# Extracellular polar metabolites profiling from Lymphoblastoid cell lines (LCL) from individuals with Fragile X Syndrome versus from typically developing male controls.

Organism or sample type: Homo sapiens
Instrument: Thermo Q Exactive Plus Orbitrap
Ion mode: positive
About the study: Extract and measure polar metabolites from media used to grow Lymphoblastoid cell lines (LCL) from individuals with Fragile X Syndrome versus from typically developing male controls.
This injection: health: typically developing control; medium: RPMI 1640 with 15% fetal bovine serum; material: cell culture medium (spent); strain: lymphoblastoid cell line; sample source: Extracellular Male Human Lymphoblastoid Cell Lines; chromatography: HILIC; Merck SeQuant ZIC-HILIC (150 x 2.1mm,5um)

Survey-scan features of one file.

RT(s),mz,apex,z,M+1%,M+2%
910,220.169,2.5e4,-,-,-
912,340.267,4.1e4,-,-,-
912,84.012,3.8e4,-,-,-
912,107.086,3.2e4,-,-,-
912,178.107,2.6e4,-,-,-
912,236.149,2.5e4,-,-,-
915,102.066,3.1e4,-,-,-
915,206.190,3.0e4,-,-,-
915,186.149,2.9e4,-,-,-
915,108.081,2.7e4,-,-,-
915,170.092,2.7e4,-,-,-
915,142.097,2.6e4,-,-,-
915,136.062,2.3e4,-,-,-
915,241.952,2.2e4,-,-,-
916,130.154,5.8e4,-,-,-
916,150.112,3.3e4,-,-,-
916,150.055,2.7e4,-,-,-
916,180.138,2.5e4,-,-,-
916,114.104,2.3e4,-,-,-
917,322.258,2.9e4,-,-,-
917,185.117,2.4e4,-,-,-
919,236.164,3.1e4,-,-,-
919,75.103,2.9e4,-,-,-
919,137.107,2.6e4,-,-,-
919,251.200,2.4e4,-,-,-
920,184.133,2.9e4,-,-,-
920,162.907,2.8e4,-,-,-
920,172.112,2.6e4,-,-,-
920,237.163,2.4e4,-,-,-
922,214.099,3.8e4,-,-,-
922,286.212,2.6e4,-,-,-
922,280.162,2.5e4,-,-,-
922,429.278,2.5e4,-,-,-
922,284.961,2.0e4,-,-,-
923,187.945,2.6e4,-,-,-
925,167.154,2.6e4,-,-,-
926,100.112,4.3e5,-,-,-
926,180.138,2.7e4,-,-,-
926,185.165,2.6e4,-,-,-
926,198.185,2.6e4,-,-,-
926,173.136,2.5e4,-,-,-
926,136.112,2.4e4,-,-,-
926,180.067,2.2e4,-,-,-
926,130.166,2.1e4,-,-,-
928,184.169,2.9e4,-,-,-
928,183.101,2.9e4,-,-,-
928,134.060,2.6e4,-,-,-
928,155.081,2.5e4,-,-,-
928,121.040,2.4e4,-,-,-
929,215.979,3.7e4,-,-,-
929,154.109,3.0e4,-,-,-
929,160.181,2.8e4,-,-,-
929,137.025,2.3e4,-,-,-
931,158.093,3.0e4,-,-,-
931,182.117,3.0e4,-,-,-
931,122.060,2.6e4,-,-,-
931,187.144,1.9e4,-,-,-
932,151.600,3.8e4,-,-,-
932,243.913,2.8e4,-,-,-
932,172.146,2.7e4,-,-,-
934,221.931,3.0e4,-,-,-
934,610.182,2.9e4,-,-,-
934,314.324,2.9e4,-,-,-
934,74.090,2.9e4,-,-,-
934,87.100,2.4e4,-,-,-
934,179.126,2.3e4,-,-,-
934,140.037,2.1e4,-,-,-
935,131.165,3.2e4,-,-,-
935,232.169,2.7e4,-,-,-
935,162.112,2.5e4,-,-,-
935,122.970,2.2e4,-,-,-
938,237.185,2.0e4,-,-,-
939,182.032,4.1e4,-,-,-
939,162.907,2.7e4,-,-,-
939,164.128,2.5e4,-,-,-
939,203.052,2.5e4,-,-,-
939,176.092,2.5e4,-,-,-
941,214.981,5.8e4,-,-,-
941,132.077,2.8e4,-,-,-
941,192.175,2.8e4,-,-,-
941,160.133,2.8e4,-,-,-
941,236.149,2.7e4,-,-,-
942,220.206,2.6e4,-,-,-
942,131.070,2.5e4,-,-,-
942,192.102,2.4e4,-,-,-
942,182.081,2.3e4,-,-,-
945,88.079,5.4e4,-,-,-
945,215.157,2.9e4,-,-,-
945,236.164,2.8e4,-,-,-
945,74.118,2.0e4,-,-,-
947,74.077,2.3e4,-,-,-
948,251.200,2.7e4,-,-,-
950,211.133,2.8e4,-,-,-
950,377.228,2.8e4,-,-,-
951,108.081,3.0e4,-,-,-
951,168.065,2.9e4,-,-,-
951,227.164,2.6e4,-,-,-
953,104.082,7.1e4,-,-,-
953,130.154,6.6e4,-,-,-
953,206.067,3.7e4,-,-,-
